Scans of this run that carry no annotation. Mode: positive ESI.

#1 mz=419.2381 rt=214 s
419.238 [1.000], 417.225 [0.564], 229.121 [0.079], 399.211 [0.075], 291.119 [0.067], 417.167 [0.064], 192.028 [0.062], 166.026 [0.059], 411.204 [0.056], 375.186 [0.056], 129.040 [0.055], 171.114 [0.053], 261.087 [0.053], 381.209 [0.053], 394.222 [0.053], 231.135 [0.050], 280.150 [0.050], 321.679 [0.050]

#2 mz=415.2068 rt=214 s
415.207 [1.000], 335.176 [0.733], 209.097 [0.283], 297.187 [0.238], 161.090 [0.225], 202.066 [0.222], 413.202 [0.222], 119.081 [0.212], 219.149 [0.212], 216.115 [0.199], 377.242 [0.199], 177.097 [0.196], 220.148 [0.196], 366.194 [0.190], 273.109 [0.183], 135.071 [0.180], 171.116 [0.180], 218.091 [0.180]

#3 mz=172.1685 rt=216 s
172.167 [1.000], 155.010 [0.110], 164.113 [0.102], 132.003 [0.091], 154.063 [0.087], 125.134 [0.084], 134.939 [0.082], 139.002 [0.068], 163.047 [0.068], 155.102 [0.064], 170.155 [0.064], 150.985 [0.062]

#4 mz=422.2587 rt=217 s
419.240 [1.000], 422.253 [0.991], 420.239 [0.907], 347.175 [0.424], 364.098 [0.360], 333.134 [0.350], 322.211 [0.335], 149.054 [0.305], 419.157 [0.305], 383.222 [0.301], 259.161 [0.291], 235.117 [0.286], 262.030 [0.286], 244.986 [0.281], 374.675 [0.276], 167.074 [0.271], 173.070 [0.271], 249.172 [0.271]

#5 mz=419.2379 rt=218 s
419.237 [1.000], 417.223 [0.838], 333.197 [0.058], 233.090 [0.044], 121.099 [0.043], 135.080 [0.042], 158.990 [0.042], 348.258 [0.042], 237.096 [0.042], 417.097 [0.042], 127.049 [0.041], 226.082 [0.040], 255.066 [0.040], 181.138 [0.040], 331.179 [0.040], 374.036 [0.040], 183.112 [0.039], 237.125 [0.039]

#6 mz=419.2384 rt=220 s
419.239 [1.000], 417.223 [0.643], 152.046 [0.073], 289.099 [0.068], 205.048 [0.063], 207.102 [0.061], 213.083 [0.061], 140.138 [0.058], 164.080 [0.058], 174.090 [0.058], 178.065 [0.058], 224.010 [0.058], 322.650 [0.058], 105.067 [0.057], 120.100 [0.057], 217.087 [0.057], 323.012 [0.057], 235.088 [0.056]

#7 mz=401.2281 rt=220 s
401.226 [1.000], 399.182 [0.112], 399.262 [0.098], 349.058 [0.075], 323.098 [0.074], 319.861 [0.073], 158.046 [0.072], 259.113 [0.069], 184.115 [0.068], 287.173 [0.068], 145.103 [0.066], 95.043 [0.065], 316.162 [0.065], 342.168 [0.065], 141.070 [0.064], 249.116 [0.064], 283.200 [0.064], 204.111 [0.063]

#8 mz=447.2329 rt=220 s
447.235 [1.000], 445.226 [0.184], 227.107 [0.175], 265.104 [0.166], 445.254 [0.147], 405.145 [0.134], 443.218 [0.132], 191.067 [0.130], 361.159 [0.129], 245.064 [0.113], 145.065 [0.106], 167.102 [0.106], 179.062 [0.105], 223.108 [0.103], 359.118 [0.103], 154.050 [0.101], 183.062 [0.098], 209.112 [0.094]

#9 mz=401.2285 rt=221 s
401.229 [1.000], 399.180 [0.169], 399.212 [0.145], 261.081 [0.092], 239.094 [0.091], 316.201 [0.090], 268.224 [0.087], 145.105 [0.085], 398.196 [0.083], 399.142 [0.077], 155.090 [0.075], 361.165 [0.074], 368.158 [0.072], 333.178 [0.071], 196.104 [0.064], 267.091 [0.064], 201.125 [0.063], 384.178 [0.063]

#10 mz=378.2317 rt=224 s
376.217 [1.000], 375.210 [0.546], 378.235 [0.420], 195.103 [0.315], 215.106 [0.290], 95.083 [0.281], 203.140 [0.262], 273.183 [0.244], 287.191 [0.213], 315.200 [0.207], 318.156 [0.201], 353.124 [0.201], 121.064 [0.198], 143.071 [0.194], 145.089 [0.188], 160.082 [0.188], 361.224 [0.188], 283.118 [0.185]

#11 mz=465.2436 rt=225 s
265.104 [1.000], 465.244 [0.460], 169.045 [0.254], 319.152 [0.239], 224.100 [0.193], 266.109 [0.169], 247.128 [0.140], 463.260 [0.109], 320.157 [0.105], 225.070 [0.090], 377.160 [0.081], 463.223 [0.066], 223.091 [0.065], 183.055 [0.064], 318.149 [0.063], 353.150 [0.063], 267.116 [0.061], 156.037 [0.060]

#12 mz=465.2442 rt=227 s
265.103 [1.000], 465.244 [0.534], 377.154 [0.386], 319.150 [0.260], 431.242 [0.242], 266.108 [0.205], 225.072 [0.181], 463.269 [0.164], 253.102 [0.160], 267.114 [0.151], 223.089 [0.145], 224.103 [0.130], 305.132 [0.130], 378.162 [0.119], 448.235 [0.107], 292.143 [0.098], 463.187 [0.098], 156.037 [0.096]

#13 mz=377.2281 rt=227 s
377.228 [1.000], 375.213 [0.891], 331.187 [0.109], 357.203 [0.101], 155.105 [0.082], 117.070 [0.069], 359.236 [0.065], 291.089 [0.057], 325.215 [0.050], 162.136 [0.050], 361.235 [0.047], 205.114 [0.046], 275.141 [0.046], 203.039 [0.045], 159.116 [0.044], 191.102 [0.043], 301.217 [0.043], 319.227 [0.043]

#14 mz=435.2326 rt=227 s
435.233 [1.000], 433.217 [0.260], 433.256 [0.201], 417.228 [0.131], 289.136 [0.108], 181.007 [0.099], 159.043 [0.096], 171.101 [0.091], 152.985 [0.089], 149.098 [0.088], 233.115 [0.088], 118.123 [0.085], 143.053 [0.085], 335.180 [0.085], 359.221 [0.085], 339.185 [0.082], 377.153 [0.082], 414.144 [0.082]

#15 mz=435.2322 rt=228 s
435.233 [1.000], 433.214 [0.331], 401.226 [0.138], 433.251 [0.113], 359.218 [0.103], 357.193 [0.093], 223.119 [0.091], 331.153 [0.079], 233.057 [0.078], 105.072 [0.075], 409.191 [0.070], 291.150 [0.066], 390.182 [0.066], 310.150 [0.065], 133.073 [0.063], 136.968 [0.063], 187.158 [0.063], 248.159 [0.063]

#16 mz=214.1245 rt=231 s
214.125 [1.000], 102.000 [0.583], 135.052 [0.168], 125.986 [0.131], 152.063 [0.098], 204.091 [0.098], 196.112 [0.096], 167.092 [0.093], 145.038 [0.090], 207.208 [0.090], 192.981 [0.089], 177.139 [0.086], 183.099 [0.085], 113.067 [0.083], 169.077 [0.083], 170.056 [0.082], 109.063 [0.080], 132.044 [0.080]

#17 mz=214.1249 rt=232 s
214.125 [1.000], 102.000 [0.393], 117.068 [0.083], 195.132 [0.081], 151.064 [0.065], 98.972 [0.064], 167.087 [0.064], 212.087 [0.063], 174.080 [0.061], 205.099 [0.060], 93.069 [0.059], 103.996 [0.058], 211.204 [0.058], 145.055 [0.057], 135.056 [0.056], 142.041 [0.056], 163.067 [0.056], 81.017 [0.054]

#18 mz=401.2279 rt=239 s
401.228 [1.000], 399.212 [0.162], 137.058 [0.102], 277.135 [0.081], 287.132 [0.063], 327.160 [0.059], 137.133 [0.058], 267.093 [0.055], 159.076 [0.053], 258.095 [0.052], 288.071 [0.052], 178.057 [0.050], 263.107 [0.050], 305.147 [0.050], 193.127 [0.049], 324.214 [0.049], 338.141 [0.049], 139.071 [0.048]

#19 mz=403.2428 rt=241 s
403.242 [1.000], 401.230 [0.568], 318.174 [0.125], 359.178 [0.099], 299.199 [0.086], 317.169 [0.074], 128.974 [0.060], 317.891 [0.056], 319.654 [0.054], 235.061 [0.053], 371.150 [0.053], 196.118 [0.052], 326.721 [0.052], 356.136 [0.049], 345.182 [0.047], 131.049 [0.046], 220.086 [0.046], 267.113 [0.046]

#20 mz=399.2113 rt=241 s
399.210 [1.000], 397.197 [0.590], 204.020 [0.453], 317.210 [0.447], 268.106 [0.366], 323.151 [0.360], 361.235 [0.354], 379.247 [0.354], 163.077 [0.348], 233.101 [0.348], 181.100 [0.342], 204.039 [0.335], 213.059 [0.335], 299.265 [0.335], 191.072 [0.329], 340.120 [0.323], 364.231 [0.323], 194.088 [0.317]

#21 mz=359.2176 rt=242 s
359.220 [1.000], 357.204 [0.271], 341.208 [0.188], 293.172 [0.143], 343.226 [0.122], 311.181 [0.061], 147.079 [0.053], 297.178 [0.053], 342.214 [0.051], 155.115 [0.042], 191.180 [0.040], 279.132 [0.039], 150.043 [0.038], 255.174 [0.038], 229.124 [0.037], 256.181 [0.036], 265.195 [0.036], 201.087 [0.036]

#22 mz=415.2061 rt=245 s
413.195 [1.000], 415.210 [0.850], 147.078 [0.291], 313.176 [0.281], 375.204 [0.264], 197.141 [0.234], 123.123 [0.227], 331.147 [0.214], 391.148 [0.214], 188.085 [0.211], 139.049 [0.207], 357.162 [0.207], 167.105 [0.204], 221.088 [0.201], 335.211 [0.201], 109.119 [0.197], 348.906 [0.197], 354.891 [0.197]

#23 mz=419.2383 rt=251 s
419.239 [1.000], 417.222 [0.520], 263.161 [0.053], 403.243 [0.041], 331.152 [0.038], 119.082 [0.032], 287.126 [0.031], 375.185 [0.030], 391.184 [0.029], 376.129 [0.028], 286.154 [0.028], 211.157 [0.027], 395.686 [0.027], 345.138 [0.026], 245.161 [0.026], 279.165 [0.026], 210.132 [0.024], 238.159 [0.024]

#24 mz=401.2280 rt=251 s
401.228 [1.000], 147.083 [0.122], 255.089 [0.083], 391.184 [0.081], 298.185 [0.079], 275.123 [0.076], 263.059 [0.075], 265.888 [0.074], 169.045 [0.073], 384.697 [0.073], 145.105 [0.069], 201.159 [0.067], 295.092 [0.067], 399.309 [0.067], 171.080 [0.065], 233.075 [0.065], 157.107 [0.064], 218.087 [0.064]

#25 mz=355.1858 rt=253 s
355.187 [1.000], 338.206 [0.558], 277.157 [0.443], 133.108 [0.414], 121.068 [0.345], 269.157 [0.345], 291.225 [0.339], 183.107 [0.333], 158.051 [0.328], 185.097 [0.328], 159.112 [0.322], 229.088 [0.322], 289.203 [0.316], 301.210 [0.316], 207.028 [0.310], 272.107 [0.310], 212.157 [0.305], 230.987 [0.305]

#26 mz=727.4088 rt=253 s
375.212 [1.000], 376.218 [0.478], 287.127 [0.443], 417.225 [0.217], 391.181 [0.130], 271.159 [0.121], 391.206 [0.119], 727.408 [0.115], 373.163 [0.112], 219.082 [0.110], 373.208 [0.110], 152.070 [0.100], 357.201 [0.098], 247.067 [0.095], 150.063 [0.094], 486.291 [0.094], 291.208 [0.091], 417.265 [0.089]

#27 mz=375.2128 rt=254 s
375.213 [1.000], 287.125 [0.319], 358.212 [0.107], 150.065 [0.097], 373.200 [0.090], 231.099 [0.088], 357.205 [0.079], 288.126 [0.078], 257.114 [0.071], 299.199 [0.067], 187.109 [0.059], 246.123 [0.058], 220.098 [0.045], 231.134 [0.041], 340.201 [0.039], 119.044 [0.036], 248.097 [0.035], 269.109 [0.032]

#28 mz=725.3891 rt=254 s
375.214 [1.000], 376.217 [0.267], 287.124 [0.101], 373.198 [0.100], 269.114 [0.099], 359.219 [0.071], 372.187 [0.065], 187.107 [0.064], 257.134 [0.063], 231.099 [0.061], 419.240 [0.052], 463.032 [0.049], 245.110 [0.047], 357.200 [0.046], 377.229 [0.042], 525.195 [0.042]

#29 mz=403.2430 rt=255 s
403.245 [1.000], 401.231 [0.586], 279.116 [0.145], 239.092 [0.088], 401.186 [0.075], 373.165 [0.070], 400.256 [0.062], 348.151 [0.058], 266.223 [0.056], 141.089 [0.051], 199.117 [0.050], 248.127 [0.049], 401.362 [0.049], 170.054 [0.049], 299.206 [0.049], 318.168 [0.049], 342.172 [0.049], 356.151 [0.049]

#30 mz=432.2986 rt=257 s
432.301 [1.000], 391.184 [0.474], 145.098 [0.469], 273.086 [0.450], 399.219 [0.411], 161.103 [0.392], 345.132 [0.387], 373.176 [0.344], 150.147 [0.321], 157.108 [0.311], 245.158 [0.297], 133.078 [0.287], 140.112 [0.287], 105.068 [0.278], 129.078 [0.278], 283.090 [0.273], 252.100 [0.268], 291.119 [0.268]

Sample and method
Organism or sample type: Cyanobacteria
Instrument: maXis
Preparation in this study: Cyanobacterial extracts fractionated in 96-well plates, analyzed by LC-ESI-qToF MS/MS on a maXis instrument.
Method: LC-ESI-qToF MS/MS, maXis
Title: Cyanobacteria
